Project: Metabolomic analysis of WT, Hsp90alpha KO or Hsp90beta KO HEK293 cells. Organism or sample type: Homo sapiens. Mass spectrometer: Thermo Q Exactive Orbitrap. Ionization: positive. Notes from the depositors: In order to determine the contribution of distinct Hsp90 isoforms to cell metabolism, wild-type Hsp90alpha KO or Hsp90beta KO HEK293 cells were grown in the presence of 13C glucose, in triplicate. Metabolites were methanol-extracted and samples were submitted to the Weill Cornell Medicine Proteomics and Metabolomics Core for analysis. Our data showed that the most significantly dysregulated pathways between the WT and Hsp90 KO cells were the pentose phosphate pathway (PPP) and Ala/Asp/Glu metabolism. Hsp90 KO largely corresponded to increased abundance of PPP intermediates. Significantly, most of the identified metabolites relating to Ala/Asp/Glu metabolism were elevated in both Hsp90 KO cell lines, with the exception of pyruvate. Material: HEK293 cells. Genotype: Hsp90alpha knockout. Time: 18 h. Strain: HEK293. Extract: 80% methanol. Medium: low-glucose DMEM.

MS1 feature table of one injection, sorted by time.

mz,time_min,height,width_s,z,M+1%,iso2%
640.131,11.99,6.8e4,5,-,-,-
124.059,11.99,6.2e4,8,-,-,-
288.138,11.99,5.8e4,12,-,-,-
191.164,11.99,5.1e4,83,-,-,-
113.071,11.99,5.1e4,7,-,-,-
239.031,11.99,5.0e4,15,-,-,-
172.133,11.99,4.7e4,33,-,-,-
201.811,11.99,4.6e4,7,3,50,-
123.092,11.99,4.4e4,11,-,-,-
956.183,12.01,2.0e5,9,2,62,-
861.656,12.01,6.9e4,7,-,-,-
136.048,12.01,5.6e4,37,-,-,-
686.111,12.01,4.7e4,5,-,-,-
257.042,12.03,2.3e5,14,-,-,-
122.995,12.03,1.9e5,7,-,-,-
325.101,12.03,1.8e5,14,-,-,-
475.075,12.03,1.7e5,21,-,-,-
158.045,12.03,1.4e5,26,-,-,-
70.455,12.03,7.1e4,12,-,-,-
687.199,12.03,6.6e4,11,-,-,-
99.407,12.03,6.4e4,11,-,-,-
275.052,12.03,5.8e4,7,-,-,-
313.163,12.03,5.5e4,13,-,-,-
367.077,12.03,2.9e4,15,-,-,-
950.667,12.05,2.0e5,8,2,70,-
739.632,12.05,1.7e5,8,2,45,-
70.456,12.05,1.7e5,13,-,-,-
123.979,12.05,1.4e5,14,-,-,-
405.068,12.05,1.2e5,14,-,-,-
165.006,12.05,1.1e5,17,-,-,-
320.075,12.05,7.0e4,12,-,-,-
93.904,12.05,6.0e4,7,-,-,-
328.053,12.05,5.9e4,11,-,-,-
164.143,12.05,5.2e4,6,-,-,-
216.014,12.07,2.1e5,32,-,-,-
330.060,12.07,2.0e5,13,-,-,-
845.651,12.07,1.3e5,9,-,-,-
953.146,12.07,1.0e5,6,-,-,-
205.155,12.07,9.7e4,13,-,-,-
856.137,12.07,9.3e4,9,-,-,-
241.038,12.07,7.5e4,13,-,-,-
750.623,12.07,7.4e4,9,-,-,-
128.107,12.07,7.3e4,362,-,-,-
387.091,12.07,6.9e4,9,-,-,-
146.081,12.07,6.4e4,356,-,-,-
98.000,12.07,5.5e4,10,-,-,-
327.049,12.07,5.3e4,7,-,-,-
228.232,12.07,4.9e4,210,-,-,-
257.101,12.07,4.3e4,7,-,-,-
423.130,12.09,2.8e5,15,-,-,-
325.043,12.09,2.7e5,12,-,-,-
184.048,12.09,1.2e5,18,-,-,-
241.049,12.09,9.3e4,49,-,-,-
271.116,12.09,9.0e4,14,-,-,-
606.144,12.09,8.1e4,6,-,-,-
246.909,12.09,7.5e4,19,-,-,-
122.824,12.09,6.5e4,7,-,-,-
420.259,12.09,6.2e4,17,-,-,-
260.114,12.09,6.0e4,353,-,-,-
99.406,12.09,6.0e4,11,-,-,-
961.658,12.09,5.5e4,8,-,-,-
110.188,12.09,5.5e4,5,-,-,-
953.646,12.09,5.5e4,6,-,-,-
826.188,12.09,4.7e4,10,-,-,-
342.069,12.09,4.2e4,10,-,-,-
416.117,12.11,1.5e5,13,-,-,-
159.113,12.11,1.4e5,369,-,-,-
847.628,12.11,1.1e5,10,1,19,-
396.112,12.11,7.5e4,17,-,-,-
133.074,12.11,7.1e4,13,-,-,-
167.045,12.11,7.0e4,12,-,-,-
259.048,12.11,6.3e4,8,-,-,-
642.082,12.11,6.1e4,14,1,67,-
473.139,12.11,5.7e4,12,-,-,-
541.095,12.11,5.3e4,14,-,-,-
247.047,12.11,5.0e4,55,-,-,-
850.107,12.13,3.4e5,14,1,29,17
263.124,12.13,1.9e5,15,-,-,-
308.057,12.13,6.2e4,14,-,-,-
536.079,12.13,6.2e4,13,-,-,-
126.066,12.13,5.9e4,351,-,-,-
296.098,12.13,4.9e4,6,-,-,-
173.092,12.13,4.7e4,36,-,-,-
244.093,12.13,3.9e4,12,-,-,-
644.089,12.15,3.0e5,14,-,-,-
615.154,12.15,1.8e5,17,1,31,-
175.144,12.15,1.6e5,11,-,-,-
855.124,12.15,9.6e4,13,-,-,-
214.090,12.15,8.1e4,15,-,-,-
302.117,12.15,6.7e4,10,-,-,-
79.352,12.15,3.9e4,12,-,-,-
536.165,12.15,3.4e4,47,-,-,-
94.052,12.15,3.3e4,8,-,-,-
434.057,12.17,3.2e5,18,1,30,-
620.171,12.17,8.3e4,8,-,-,-
165.113,12.17,5.6e4,93,-,-,-
650.103,12.17,4.7e4,19,-,-,-
115.069,12.17,3.4e4,12,-,-,-
71.007,12.17,3.1e4,12,-,-,-
484.276,12.19,1.6e5,16,1,24,-
